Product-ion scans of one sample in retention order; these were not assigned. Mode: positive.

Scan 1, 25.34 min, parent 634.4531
1. 121.0626 : 6
2. 133.0839 : 5
3. 291.2303 : 15
4. 335.2555 : 8
5. 491.2834 : 17
6. 492.2856 : 5
7. 617.4244 : 78
8. 618.4271 : 28
9. 619.4316 : 6
10. 634.4498 : 100

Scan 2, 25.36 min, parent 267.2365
1. 91.0486 : 43
2. 93.0594 : 31
3. 95.0805 : 100
4. 96.0825 : 24
5. 99.0774 : 50
6. 105.0651 : 79
7. 107.0820 : 37
8. 109.0892 : 24
9. 111.0757 : 38
10. 119.0898 : 40

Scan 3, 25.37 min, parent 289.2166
1. 102.0401 : 4
2. 105.0661 : 4
3. 109.1081 : 3
4. 110.0974 : 4
5. 255.2058 : 3
6. 271.2294 : 3
7. 272.2017 : 2
8. 273.1853 : 8
9. 274.1847 : 7
10. 289.2130 : 100

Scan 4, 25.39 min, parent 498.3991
1. 133.0866 : 17
2. 283.1724 : 11
3. 287.2549 : 19
4. 327.2007 : 58
5. 359.2069 : 7
6. 393.3122 : 11
7. 437.3534 : 6
8. 481.3708 : 100
9. 482.3739 : 21
10. 498.3931 : 10

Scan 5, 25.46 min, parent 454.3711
1. 133.0823 : 7
2. 283.1733 : 61
3. 284.1808 : 6
4. 287.2542 : 12
5. 315.1747 : 6
6. 349.3026 : 4
7. 393.3136 : 5
8. 437.3452 : 100
9. 438.3459 : 25

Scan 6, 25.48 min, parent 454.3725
1. 133.0831 : 15
2. 283.1738 : 48
3. 284.1793 : 4
4. 287.2529 : 9
5. 393.3247 : 5
6. 437.3440 : 100
7. 438.3487 : 23

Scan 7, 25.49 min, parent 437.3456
1. 95.0804 : 97
2. 103.0504 : 42
3. 109.1034 : 60
4. 227.1981 : 79
5. 275.2330 : 47
6. 283.1761 : 47
7. 300.1895 : 55
8. 301.1297 : 52
9. 371.2331 : 40
10. 435.2785 : 100

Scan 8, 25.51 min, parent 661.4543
1. 103.0505 : 8
2. 121.0645 : 8
3. 133.0819 : 11
4. 291.2332 : 59
5. 292.2298 : 15
6. 335.2543 : 31
7. 355.2470 : 24
8. 535.3141 : 18
9. 536.2964 : 12
10. 661.4451 : 100

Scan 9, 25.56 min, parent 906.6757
1. 256.1299 : 67
2. 296.2197 : 65
3. 299.2603 : 100
4. 332.0360 : 55
5. 341.2503 : 50
6. 435.2723 : 55
7. 461.3096 : 52
8. 631.2368 : 53
9. 772.4626 : 99
10. 890.6395 : 94

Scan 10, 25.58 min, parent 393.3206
1. 91.0435 : 100
2. 103.0569 : 47
3. 275.0720 : 47
4. 279.1056 : 53
5. 280.1698 : 59
6. 311.1131 : 54
7. 376.1937 : 81
8. 376.3016 : 52
9. 378.3101 : 56
10. 391.2797 : 83

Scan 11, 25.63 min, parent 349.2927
1. 89.0560 : 32
2. 95.0773 : 31
3. 105.0710 : 29
4. 109.0955 : 100
5. 134.0942 : 28
6. 287.0882 : 29
7. 291.2490 : 44
8. 319.2355 : 29
9. 322.1482 : 29
10. 334.0884 : 35

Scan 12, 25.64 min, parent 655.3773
1. 283.1699 : 1
2. 522.4125 : 1
3. 621.4340 : 1
4. 639.4593 : 2
5. 653.3878 : 3
6. 655.3796 : 100

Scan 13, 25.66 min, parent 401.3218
1. 91.0479 : 20
2. 95.0465 : 13
3. 103.0684 : 9
4. 259.2058 : 13
5. 277.2105 : 68
6. 295.2265 : 100
7. 296.2243 : 22
8. 325.2691 : 10
9. 365.3019 : 49
10. 399.2656 : 11

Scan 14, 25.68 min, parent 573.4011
1. 105.0715 : 17
2. 133.0885 : 27
3. 291.2316 : 100
4. 297.2416 : 36
5. 301.1400 : 16
6. 301.2711 : 20
7. 335.2469 : 24
8. 403.2235 : 19
9. 447.2642 : 41
10. 571.3429 : 23

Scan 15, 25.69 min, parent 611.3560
1. 109.0641 : 1
2. 113.0916 : 1
3. 299.2541 : 1
4. 301.1326 : 1
5. 331.2146 : 1
6. 354.2461 : 1
7. 436.2815 : 1
8. 487.2196 : 1
9. 609.3575 : 3
10. 611.3531 : 100

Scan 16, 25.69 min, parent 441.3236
1. 105.0656 : 100
2. 133.0259 : 25
3. 265.1437 : 25
4. 291.2370 : 29
5. 296.0186 : 26
6. 315.1831 : 83
7. 316.2071 : 26
8. 369.2307 : 25
9. 427.3069 : 40
10. 439.2868 : 91

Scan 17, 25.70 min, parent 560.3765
1. 103.0376 : 70
2. 283.2234 : 23
3. 285.1733 : 22
4. 291.2319 : 35
5. 335.2547 : 24
6. 417.2076 : 69
7. 423.3113 : 26
8. 427.2784 : 52
9. 543.3488 : 50
10. 560.3799 : 100

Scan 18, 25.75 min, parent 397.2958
1. 121.0422 : 61
2. 133.0977 : 77
3. 263.0226 : 53
4. 271.1658 : 65
5. 272.2337 : 51
6. 311.1438 : 52
7. 318.2938 : 51
8. 349.3142 : 59
9. 363.3055 : 51
10. 382.2993 : 100

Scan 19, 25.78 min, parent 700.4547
1. 95.0799 : 4
2. 325.1133 : 4
3. 341.3041 : 55
4. 342.3049 : 13
5. 359.3129 : 100
6. 360.3165 : 27
7. 361.3192 : 5
8. 423.3033 : 4

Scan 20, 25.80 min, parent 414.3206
1. 103.0503 : 5
2. 121.0619 : 13
3. 271.1523 : 100
4. 272.1570 : 13
5. 277.2131 : 4
6. 285.1661 : 7
7. 291.2247 : 7
8. 397.2871 : 9

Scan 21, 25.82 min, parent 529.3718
1. 105.0630 : 33
2. 121.0603 : 23
3. 133.0845 : 32
4. 273.1405 : 24
5. 273.2228 : 26
6. 291.2364 : 100
7. 292.2309 : 26
8. 335.2683 : 30
9. 403.2336 : 57
10. 527.3325 : 27

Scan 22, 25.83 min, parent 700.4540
1. 109.1026 : 5
2. 341.3030 : 58
3. 342.3053 : 14
4. 359.3132 : 100
5. 360.3163 : 28

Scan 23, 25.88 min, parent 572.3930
1. 119.0906 : 4
2. 291.2267 : 8
3. 355.2619 : 100
4. 356.2629 : 25
5. 373.2702 : 27
6. 374.2697 : 5
7. 519.3489 : 6
8. 569.3278 : 4
9. 572.3990 : 14

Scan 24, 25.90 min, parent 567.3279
1. 125.1270 : 1
2. 289.2114 : 11
3. 290.2142 : 1
4. 291.2183 : 1
5. 299.2640 : 1
6. 301.1353 : 2
7. 302.1326 : 1
8. 564.4039 : 1
9. 565.3826 : 2
10. 567.3266 : 100

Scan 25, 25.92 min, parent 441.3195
1. 103.0519 : 25
2. 109.0611 : 26
3. 121.0610 : 34
4. 125.1003 : 20
5. 291.2252 : 39
6. 315.1744 : 100
7. 324.0839 : 21
8. 380.3789 : 26
9. 439.3082 : 46
10. 441.3144 : 74

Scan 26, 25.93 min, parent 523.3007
1. 130.0445 : 1
2. 270.0721 : 1
3. 288.0768 : 1
4. 299.0805 : 1
5. 311.1268 : 3
6. 352.1494 : 1
7. 373.2810 : 1
8. 520.4056 : 1
9. 521.3187 : 2
10. 523.2986 : 100

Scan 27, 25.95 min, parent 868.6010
1. 113.0877 : 65
2. 311.1216 : 100
3. 423.2904 : 65
4. 438.3019 : 54
5. 440.1185 : 54
6. 450.0918 : 54
7. 470.2689 : 84
8. 473.2679 : 61
9. 735.5319 : 51
10. 851.5637 : 66

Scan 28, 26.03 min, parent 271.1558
1. 93.0685 : 100
2. 121.0636 : 51
3. 122.0932 : 33
4. 136.0970 : 24
5. 269.0916 : 87

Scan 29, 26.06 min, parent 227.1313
1. 93.0693 : 35
2. 103.0506 : 43
3. 109.0357 : 18
4. 170.0919 : 100

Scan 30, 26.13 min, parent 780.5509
1. 107.0878 : 1
2. 121.0699 : 1
3. 261.2220 : 4
4. 305.2422 : 3
5. 375.2486 : 5
6. 475.3152 : 2
7. 763.5145 : 18
8. 764.5146 : 10
9. 765.5042 : 3
10. 780.5412 : 100

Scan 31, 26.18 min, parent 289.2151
1. 107.0978 : 79
2. 119.0861 : 100
3. 131.0845 : 74
4. 269.1818 : 77
5. 274.2554 : 74

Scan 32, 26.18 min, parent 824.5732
1. 121.0633 : 5
2. 261.2165 : 6
3. 262.2174 : 4
4. 305.2369 : 9
5. 375.2481 : 6
6. 807.5310 : 15
7. 808.5432 : 33
8. 809.5284 : 9
9. 810.5445 : 4
10. 824.5709 : 100

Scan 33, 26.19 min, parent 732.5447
1. 331.2412 : 5
2. 397.2464 : 4
3. 423.3105 : 12
4. 425.2124 : 4
5. 547.3345 : 51
6. 548.3351 : 10
7. 595.3836 : 4
8. 715.5234 : 7
9. 719.4991 : 19
10. 732.5387 : 100

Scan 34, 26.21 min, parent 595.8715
1. 103.0503 : 4
2. 105.0677 : 100
3. 106.0710 : 9
4. 289.2132 : 6
5. 329.1900 : 8
6. 331.2137 : 4
7. 373.2173 : 6

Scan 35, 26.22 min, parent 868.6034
1. 121.0594 : 83
2. 133.0777 : 100
3. 375.2169 : 81
4. 398.2437 : 68
5. 423.2988 : 73
6. 516.3477 : 68
7. 572.4169 : 73
8. 656.2488 : 87
9. 852.5859 : 92
10. 853.5458 : 70

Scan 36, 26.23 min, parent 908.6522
1. 268.0946 : 94
2. 273.0099 : 79
3. 299.3067 : 89
4. 301.2639 : 77
5. 407.3067 : 85
6. 424.2711 : 81
7. 544.1815 : 100
8. 573.4213 : 79
9. 744.8549 : 91
10. 781.5201 : 85

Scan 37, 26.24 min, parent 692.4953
1. 305.2520 : 5
2. 349.2670 : 5
3. 504.3150 : 5
4. 505.3065 : 4
5. 599.4221 : 6
6. 675.4631 : 31
7. 676.4668 : 14
8. 689.5200 : 4
9. 690.4965 : 6
10. 692.4854 : 100

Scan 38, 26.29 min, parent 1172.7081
1. 105.0682 : 51
2. 106.0664 : 5
3. 131.0842 : 6
4. 133.0848 : 16
5. 329.1889 : 35
6. 330.1905 : 12
7. 355.2005 : 4
8. 373.2104 : 8
9. 477.2785 : 4
10. 1172.7045 : 100

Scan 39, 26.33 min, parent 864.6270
1. 301.2695 : 54
2. 327.1826 : 41
3. 360.1087 : 45
4. 371.2826 : 43
5. 469.3017 : 43
6. 682.4059 : 58
7. 847.5858 : 42
8. 848.5778 : 100
9. 849.5909 : 61
10. 864.6142 : 67

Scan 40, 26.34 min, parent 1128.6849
1. 105.0681 : 46
2. 106.0730 : 3
3. 131.0796 : 2
4. 133.0843 : 11
5. 251.1393 : 2
6. 327.1734 : 4
7. 329.1900 : 22
8. 330.1903 : 7
9. 373.2132 : 5
10. 1128.6799 : 100

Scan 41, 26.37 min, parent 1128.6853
1. 105.0676 : 60
2. 106.0694 : 6
3. 131.0826 : 6
4. 133.0840 : 12
5. 327.1710 : 4
6. 329.1879 : 21
7. 330.1902 : 6
8. 373.2155 : 4
9. 477.2767 : 3
10. 1128.6807 : 100

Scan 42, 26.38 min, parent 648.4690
1. 133.0820 : 4
2. 305.2482 : 8
3. 321.2299 : 4
4. 460.2910 : 5
5. 491.2852 : 11
6. 631.4392 : 52
7. 632.4415 : 27
8. 633.4542 : 5
9. 645.4939 : 6
10. 648.4635 : 100

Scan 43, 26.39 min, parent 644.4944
1. 315.1533 : 5
2. 353.2233 : 4
3. 371.2168 : 4
4. 415.2461 : 6
5. 459.2797 : 100
6. 460.2845 : 22
7. 491.2750 : 5
8. 627.4664 : 8
9. 631.4425 : 21
10. 644.4900 : 57

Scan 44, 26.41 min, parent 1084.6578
1. 105.0676 : 51
2. 106.0727 : 4
3. 131.0820 : 4
4. 133.0878 : 10
5. 327.1757 : 4
6. 329.1877 : 20
7. 330.1914 : 4
8. 373.2144 : 5
9. 1067.6212 : 2
10. 1084.6523 : 100

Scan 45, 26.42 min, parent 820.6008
1. 301.2662 : 6
2. 305.2491 : 3
3. 423.3108 : 11
4. 517.2863 : 3
5. 803.5717 : 16
6. 804.5812 : 20
7. 805.5742 : 9
8. 806.5822 : 4
9. 807.5212 : 6
10. 820.5929 : 100

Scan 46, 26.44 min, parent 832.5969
1. 101.0580 : 100
2. 102.0651 : 16
3. 425.3188 : 16
4. 439.3458 : 15
5. 513.2886 : 15
6. 815.6542 : 14
7. 816.4823 : 18
8. 816.7601 : 15
9. 817.5635 : 33
10. 832.6035 : 52

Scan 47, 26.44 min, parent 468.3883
1. 96.0811 : 38
2. 110.0807 : 38
3. 112.0839 : 45
4. 315.1734 : 78
5. 331.2523 : 49
6. 410.3067 : 43
7. 433.3589 : 60
8. 451.3463 : 50
9. 465.2848 : 42
10. 466.3282 : 100

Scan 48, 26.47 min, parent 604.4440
1. 121.0627 : 8
2. 277.2114 : 13
3. 305.2461 : 17
4. 335.2552 : 7
5. 349.2729 : 8
6. 399.2285 : 7
7. 447.2537 : 26
8. 587.4120 : 90
9. 588.4149 : 34
10. 604.4373 : 100

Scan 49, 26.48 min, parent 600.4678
1. 305.2499 : 5
2. 327.1976 : 5
3. 415.2515 : 100
4. 416.2544 : 20
5. 447.2597 : 6
6. 583.4376 : 5
7. 587.4114 : 18
8. 600.4678 : 31

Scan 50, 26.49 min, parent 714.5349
1. 105.0633 : 8
2. 157.1193 : 6
3. 273.2056 : 6
4. 375.2426 : 9
5. 425.3193 : 8
6. 443.3277 : 21
7. 697.5004 : 10
8. 698.5029 : 6
9. 712.4340 : 6
10. 714.5270 : 100

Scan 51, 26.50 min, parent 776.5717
1. 117.0893 : 2
2. 301.2691 : 3
3. 353.2041 : 1
4. 591.3477 : 3
5. 605.5344 : 5
6. 759.5422 : 19
7. 760.5381 : 14
8. 761.5395 : 5
9. 763.5188 : 6
10. 776.5701 : 100

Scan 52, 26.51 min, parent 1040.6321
1. 103.0519 : 2
2. 105.0677 : 47
3. 106.0741 : 4
4. 131.0815 : 3
5. 133.0857 : 8
6. 327.1754 : 2
7. 329.1881 : 13
8. 330.1904 : 3
9. 1023.6036 : 3
10. 1040.6262 : 100

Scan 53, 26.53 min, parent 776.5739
1. 133.0839 : 3
2. 301.2679 : 5
3. 441.2610 : 2
4. 605.5415 : 5
5. 606.5416 : 2
6. 759.5439 : 18
7. 760.5449 : 12
8. 761.5544 : 3
9. 763.5148 : 5
10. 776.5680 : 100

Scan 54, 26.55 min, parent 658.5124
1. 331.2285 : 10
2. 343.1256 : 7
3. 459.2791 : 13
4. 597.4467 : 6
5. 638.4869 : 11
6. 641.4725 : 64
7. 642.4866 : 17
8. 643.4724 : 14
9. 656.4783 : 12
10. 658.5073 : 100

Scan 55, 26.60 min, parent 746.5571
1. 355.2233 : 3
2. 423.3127 : 3
3. 547.3264 : 3
4. 555.4107 : 3
5. 729.5347 : 18
6. 730.5600 : 3
7. 731.5444 : 3
8. 743.4890 : 5
9. 744.5088 : 9
10. 746.5609 : 100

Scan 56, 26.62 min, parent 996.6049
1. 105.0675 : 75
2. 106.0708 : 10
3. 131.0790 : 4
4. 133.0841 : 11
5. 327.1732 : 4
6. 329.1879 : 15
7. 330.1917 : 7
8. 979.5700 : 8
9. 980.5749 : 8
10. 996.5984 : 100

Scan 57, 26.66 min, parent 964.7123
1. 87.0389 : 28
2. 341.9512 : 27
3. 349.2452 : 47
4. 419.2520 : 26
5. 523.3780 : 53
6. 829.5104 : 25
7. 830.5013 : 35
8. 948.6562 : 65
9. 949.6719 : 27
10. 964.7009 : 100

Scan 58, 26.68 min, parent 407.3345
1. 105.0709 : 83
2. 120.0823 : 40
3. 135.0171 : 45
4. 273.1397 : 42
5. 277.2191 : 42
6. 295.3366 : 40
7. 331.1948 : 42
8. 372.2619 : 40
9. 388.2981 : 51
10. 405.2816 : 100

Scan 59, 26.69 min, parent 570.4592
1. 105.0663 : 13
2. 133.0804 : 11
3. 315.1573 : 12
4. 315.2964 : 17
5. 327.2060 : 15
6. 371.2229 : 64
7. 373.2282 : 11
8. 553.4271 : 100
9. 554.4283 : 44
10. 570.4564 : 71

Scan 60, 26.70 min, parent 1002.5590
1. 348.1072 : 4
2. 419.2244 : 4
3. 537.3271 : 4
4. 542.1577 : 4
5. 551.3604 : 5
6. 573.3068 : 4
7. 673.1458 : 4
8. 706.4951 : 5
9. 786.4533 : 4
10. 1002.5556 : 100

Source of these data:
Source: Microbacteriaceae
MS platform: micrOTOF-Q II
Study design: Marine bacteria isolates were grown in A1 liquid medium and extracted with ethyl acetate for molecular networking. Isolates are annotated with insecticidal and cytotoxic activity and origin.
Sample: medium: A1 liquid medium; extract: ethyl acetate; material: bacterial culture extract; method: C18 reverse phase, ESI positive, micrOTOF-Q II; insecticidal activity class: C; setting: marine, Antarctica
Data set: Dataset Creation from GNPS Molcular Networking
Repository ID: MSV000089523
